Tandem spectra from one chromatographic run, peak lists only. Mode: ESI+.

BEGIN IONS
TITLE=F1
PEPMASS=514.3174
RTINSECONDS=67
83.0871 1
100.1133 13
119.0849 8
135.0789 2
281.1332 2
397.1944 1
415.2129 12
455.1977 1
512.6882 2
514.3135 100
END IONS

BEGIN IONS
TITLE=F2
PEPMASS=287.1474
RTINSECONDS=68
100.0771 30
113.0586 42
155.0823 25
162.9462 52
166.9812 26
184.1736 28
240.0972 79
270.2353 100
270.2469 33
287.1443 52
END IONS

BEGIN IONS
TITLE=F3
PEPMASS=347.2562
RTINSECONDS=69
100.1093 11
146.1048 4
153.0650 3
227.0067 12
265.1518 4
302.2674 9
311.1482 5
329.2456 15
330.2652 11
347.2528 100
END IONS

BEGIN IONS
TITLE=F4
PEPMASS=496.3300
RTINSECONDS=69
100.1126 5
124.9994 4
184.0720 48
185.0756 20
186.0777 15
263.1280 3
283.1688 2
397.1990 3
478.3197 4
496.3252 100
END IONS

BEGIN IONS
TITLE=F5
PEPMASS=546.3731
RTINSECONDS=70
89.0600 6
121.0666 7
133.0859 11
147.0797 8
165.0913 7
184.0727 28
185.0752 5
474.7985 9
537.8618 33
546.3665 100
END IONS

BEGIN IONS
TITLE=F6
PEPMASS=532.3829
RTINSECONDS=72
89.0604 4
133.0878 5
165.0903 3
177.1134 4
233.1925 5
277.2164 7
403.2280 10
473.2094 18
515.3616 40
532.3864 100
END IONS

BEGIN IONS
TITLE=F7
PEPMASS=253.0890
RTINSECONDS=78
59.0626 39
88.9371 2
114.9513 2
116.9683 64
134.9779 5
152.9893 2
195.0355 100
253.0883 8
END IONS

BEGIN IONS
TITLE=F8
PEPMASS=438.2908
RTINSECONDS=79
116.9693 7
195.0370 40
239.1470 6
244.2646 100
421.3495 4
438.2963 20
END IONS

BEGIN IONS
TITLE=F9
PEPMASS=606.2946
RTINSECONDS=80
184.0720 100
195.0323 32
217.0206 45
313.3233 43
412.0578 19
485.1882 40
486.1941 56
546.2924 21
547.1990 21
547.2228 47
END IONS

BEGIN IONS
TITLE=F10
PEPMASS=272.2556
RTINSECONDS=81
56.0543 3
69.0703 2
149.1296 3
195.0953 3
224.2373 13
236.2383 11
237.1909 5
237.2226 2
254.2489 100
255.2325 3
END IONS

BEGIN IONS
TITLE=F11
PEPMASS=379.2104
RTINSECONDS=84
71.0877 23
149.0273 100
196.9377 38
214.9524 92
258.9516 43
258.9677 22
279.0979 34
280.0967 67
280.1143 22
297.1841 76
END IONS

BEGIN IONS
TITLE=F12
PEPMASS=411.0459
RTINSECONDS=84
149.0232 4
150.0232 2
217.0190 69
291.1633 100
292.1743 3
309.1750 17
351.1855 20
411.0431 7
END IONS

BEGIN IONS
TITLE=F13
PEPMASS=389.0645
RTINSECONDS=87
116.9680 34
134.9781 4
195.0359 100
371.0539 17
389.0634 6
END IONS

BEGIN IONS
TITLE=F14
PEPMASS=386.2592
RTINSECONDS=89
267.1644 76
278.1797 13
285.1707 30
326.1999 61
326.2325 29
327.0777 17
344.2059 13
368.2617 11
369.1159 11
386.2578 100
END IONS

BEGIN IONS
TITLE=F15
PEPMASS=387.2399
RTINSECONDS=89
98.9744 2
267.1631 100
268.1667 3
285.1747 21
327.1842 20
345.1963 6
370.1307 3
END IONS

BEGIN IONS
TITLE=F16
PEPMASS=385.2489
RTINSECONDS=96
59.0619 100
135.9785 3
226.1873 4
267.1694 4
289.2851 10
308.1446 9
333.2819 7
367.3372 3
368.3049 5
385.2464 85
END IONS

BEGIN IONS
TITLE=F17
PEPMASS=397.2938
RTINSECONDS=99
149.0226 21
150.0255 13
271.1565 19
277.0275 8
277.2002 100
295.2094 28
296.1878 10
337.2229 24
379.3011 8
380.2097 18
END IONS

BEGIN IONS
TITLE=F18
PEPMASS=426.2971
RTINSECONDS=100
59.0619 4
83.0848 3
100.1124 35
103.0397 3
119.0843 10
308.1555 4
327.1973 5
367.1945 100
368.1962 8
426.2983 38
END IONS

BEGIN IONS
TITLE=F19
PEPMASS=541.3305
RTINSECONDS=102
104.1064 5
181.0183 3
184.0745 3
240.1024 11
327.2002 7
339.2859 11
457.1975 6
504.2727 4
511.7959 10
541.3283 100
END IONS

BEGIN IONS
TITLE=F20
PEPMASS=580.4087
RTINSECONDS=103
184.0735 49
504.3439 4
522.3556 100
580.4073 11
END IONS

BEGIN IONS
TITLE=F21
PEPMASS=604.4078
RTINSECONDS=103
146.9806 3
184.0735 39
339.2916 3
485.2671 11
528.3472 5
544.3365 43
546.3561 100
587.4110 2
604.4048 9
END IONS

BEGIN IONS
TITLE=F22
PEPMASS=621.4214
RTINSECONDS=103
184.0733 21
367.1950 100
504.3412 2
505.2866 2
522.3535 55
561.2285 4
561.3130 2
621.4140 12
END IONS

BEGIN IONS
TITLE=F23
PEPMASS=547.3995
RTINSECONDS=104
86.0971 2
124.9989 4
184.0735 100
185.0762 27
232.9834 3
293.1794 21
311.1906 4
487.2092 17
488.2739 2
529.3482 11
END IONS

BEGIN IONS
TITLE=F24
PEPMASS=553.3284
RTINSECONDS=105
238.9959 5
240.1008 8
299.1954 100
313.2784 8
339.2905 6
345.2068 4
363.2887 8
481.2021 6
493.2543 5
553.3330 68
END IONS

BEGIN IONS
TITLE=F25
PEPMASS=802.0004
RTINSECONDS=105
293.1784 13
311.1846 4
457.1995 4
541.3259 12
547.3914 3
547.4058 6
560.2994 4
625.2171 3
640.2624 3
802.0079 100
END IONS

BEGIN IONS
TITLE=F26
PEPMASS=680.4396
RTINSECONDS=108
184.0730 17
288.2900 66
528.3193 22
528.8254 10
529.3262 10
560.3043 15
620.3210 100
620.4108 87
663.4404 12
680.4297 23
END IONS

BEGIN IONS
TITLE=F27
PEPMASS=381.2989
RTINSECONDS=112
59.0633 15
195.0349 25
260.9537 23
260.9749 16
271.2477 29
289.2469 28
307.2730 21
321.2010 100
343.1917 45
364.3182 44
END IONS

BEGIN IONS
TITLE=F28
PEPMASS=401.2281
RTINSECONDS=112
240.2375 6
267.1631 100
281.1790 54
285.1735 23
289.0671 27
299.1885 16
301.1388 9
341.1969 30
343.1931 52
383.3269 6
END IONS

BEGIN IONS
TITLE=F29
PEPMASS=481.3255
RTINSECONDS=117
195.0366 3
266.2552 3
309.2979 8
339.2903 11
340.2931 100
420.2615 7
463.3015 35
END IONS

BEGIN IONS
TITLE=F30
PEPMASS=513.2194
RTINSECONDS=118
146.8719 2
148.8904 3
184.0717 4
185.0765 2
186.0753 2
232.9826 16
250.9943 5
319.1957 11
511.5732 2
513.2237 100
END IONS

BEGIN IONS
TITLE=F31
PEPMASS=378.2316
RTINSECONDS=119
100.1109 7
257.9657 6
274.9684 3
279.0926 27
319.1932 100
320.1918 4
337.1645 11
337.2029 8
343.2512 3
378.2306 18
END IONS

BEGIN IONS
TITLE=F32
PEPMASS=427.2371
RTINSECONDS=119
85.0283 3
168.0403 2
269.1396 3
293.1785 100
307.1964 33
311.1943 9
311.2131 2
325.2052 5
367.2155 31
427.2397 62
END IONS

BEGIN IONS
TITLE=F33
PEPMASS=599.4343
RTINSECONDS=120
319.1953 100
337.2059 11
599.4363 60
END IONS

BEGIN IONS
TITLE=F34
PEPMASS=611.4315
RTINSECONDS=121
104.1067 8
184.0720 7
331.1964 100
343.1967 15
349.2086 17
445.2051 7
512.3704 23
551.1879 10
551.2928 11
611.4272 47
END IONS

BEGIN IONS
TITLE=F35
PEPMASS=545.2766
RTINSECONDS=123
137.0546 2
217.0171 100
351.2482 11
425.2669 2
485.2553 2
486.2596 13
545.2812 16
END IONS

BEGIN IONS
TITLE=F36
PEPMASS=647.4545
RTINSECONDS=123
293.1793 13
311.1913 2
319.1948 27
337.2025 2
367.2149 5
379.2062 1
587.4092 1
587.4328 7
645.3519 1
647.4514 100
END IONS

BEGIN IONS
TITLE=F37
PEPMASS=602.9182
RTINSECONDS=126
184.0735 5
293.1837 9
309.2122 5
367.2164 3
437.3902 3
438.7860 100
445.1994 5
476.3134 6
492.3476 13
602.9162 6
END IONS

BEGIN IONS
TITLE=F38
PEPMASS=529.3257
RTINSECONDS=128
104.1082 8
201.0466 25
217.0177 7
335.1230 7
335.2205 15
335.2520 5
335.2753 9
468.2749 4
512.2927 5
529.3310 100
END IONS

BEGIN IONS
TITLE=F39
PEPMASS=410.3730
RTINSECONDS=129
59.0619 61
149.0231 71
167.0343 6
261.1524 8
279.1595 7
351.2516 17
369.2100 6
375.2573 6
393.2277 25
410.3757 100
END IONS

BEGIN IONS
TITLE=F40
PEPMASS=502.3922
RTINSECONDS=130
55.0568 3
83.0873 5
100.1127 100
361.2927 5
367.1919 6
368.1994 38
442.2205 8
442.2489 12
459.2483 17
502.3896 99
END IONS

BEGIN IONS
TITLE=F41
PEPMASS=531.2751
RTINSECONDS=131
119.0853 41
133.0639 9
263.1272 6
307.1035 3
390.3086 8
397.2025 6
411.1839 3
427.2558 3
471.2165 6
531.2743 100
END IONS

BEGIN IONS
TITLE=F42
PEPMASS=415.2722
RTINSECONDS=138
295.1944 100
313.2059 20
355.2171 14
373.2273 3
END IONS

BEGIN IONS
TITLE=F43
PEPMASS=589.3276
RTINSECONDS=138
59.0635 12
316.3171 9
317.3206 2
317.3377 3
333.2105 19
337.2835 2
395.2220 14
395.2788 2
531.3124 7
589.3290 100
END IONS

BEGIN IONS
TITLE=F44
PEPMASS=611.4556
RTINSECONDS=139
295.1941 100
313.2056 19
313.2239 4
331.2109 4
355.2168 8
356.0920 3
491.2371 6
551.4297 90
569.4451 13
611.4523 13
END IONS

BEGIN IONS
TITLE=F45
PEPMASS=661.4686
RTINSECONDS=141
345.2113 100
363.2203 8
405.2331 4
601.4513 31
661.4661 24
END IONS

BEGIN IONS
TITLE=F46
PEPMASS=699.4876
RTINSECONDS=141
184.0745 3
319.1948 16
345.2102 27
363.2296 2
393.2306 6
516.3711 5
639.4464 2
639.4760 2
640.3748 2
699.4831 100
END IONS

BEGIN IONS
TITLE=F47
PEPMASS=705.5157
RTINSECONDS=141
317.3316 2
351.2286 100
377.2676 67
389.2682 2
399.2225 6
705.5104 29
END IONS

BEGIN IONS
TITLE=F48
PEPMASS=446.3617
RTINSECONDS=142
345.2084 100
363.2199 6
383.3336 14
405.2308 3
411.3238 14
429.3402 3
429.3563 3
446.3661 7
END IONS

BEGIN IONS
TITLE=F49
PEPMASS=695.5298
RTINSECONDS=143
184.0762 10
316.3194 16
329.2339 74
347.2430 7
351.2247 10
352.2310 15
353.2541 13
580.5432 29
635.4869 100
653.5060 8
END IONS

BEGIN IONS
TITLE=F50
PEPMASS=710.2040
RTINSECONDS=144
327.0754 3
345.2118 14
367.1092 29
427.0192 3
428.0207 3
650.4559 18
651.3607 3
674.4443 4
693.1788 100
710.2056 41
END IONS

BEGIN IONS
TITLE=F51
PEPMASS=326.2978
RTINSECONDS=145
95.0842 4
291.1929 7
291.2685 7
296.3150 4
308.2447 9
308.2963 100
309.1956 5
309.2640 7
309.2820 4
326.2992 92
END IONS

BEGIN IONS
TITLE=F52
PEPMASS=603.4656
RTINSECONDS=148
321.2110 100
339.2215 16
603.4667 50
END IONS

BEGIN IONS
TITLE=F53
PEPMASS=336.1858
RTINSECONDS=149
150.0235 2
195.0345 10
236.0568 2
237.0825 4
263.0862 2
290.1811 2
295.0021 3
332.1606 2
334.1679 10
336.1856 100
END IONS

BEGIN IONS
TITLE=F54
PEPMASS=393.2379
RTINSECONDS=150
59.0663 1
149.0221 6
217.0163 17
306.9218 4
319.1858 3
333.2159 6
345.2827 1
358.3038 2
376.2632 2
393.2408 100
END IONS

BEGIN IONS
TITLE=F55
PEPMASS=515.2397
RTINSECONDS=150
148.8877 4
232.9824 21
250.9969 7
319.2093 3
321.2087 13
385.2872 4
455.3044 3
484.3156 2
513.6021 2
515.2379 100
END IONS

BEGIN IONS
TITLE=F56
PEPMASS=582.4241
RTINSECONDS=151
104.1072 3
184.0728 10
300.2906 100
506.3644 6
524.3722 100
582.4234 10
END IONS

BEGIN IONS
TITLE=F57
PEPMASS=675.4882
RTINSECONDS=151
319.1923 35
321.2117 4
333.2231 1
337.2031 3
363.2185 1
393.0352 1
393.2296 13
615.4641 1
673.3109 1
675.4867 100
END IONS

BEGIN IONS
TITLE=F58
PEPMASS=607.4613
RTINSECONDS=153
195.0360 5
323.2234 17
325.2031 100
343.2158 17
488.2819 9
547.3442 19
547.3723 14
549.3553 9
572.4088 7
607.4617 77
END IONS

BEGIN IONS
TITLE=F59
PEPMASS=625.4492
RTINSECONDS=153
300.2896 2
343.1974 12
371.2297 4
505.3135 2
565.1033 1
565.2213 1
565.2502 9
567.3332 1
623.4811 1
625.4495 100
END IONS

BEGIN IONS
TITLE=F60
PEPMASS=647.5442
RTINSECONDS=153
305.2351 45
317.3245 5
323.2459 38
341.3042 4
364.1229 6
365.2668 100
397.2748 3
587.4847 69
605.5190 4
629.4882 6
END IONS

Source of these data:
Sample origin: Homo sapiens
Method: positive mode QTOF
Strain: Huh-7
Material: cultured liver cells
Study: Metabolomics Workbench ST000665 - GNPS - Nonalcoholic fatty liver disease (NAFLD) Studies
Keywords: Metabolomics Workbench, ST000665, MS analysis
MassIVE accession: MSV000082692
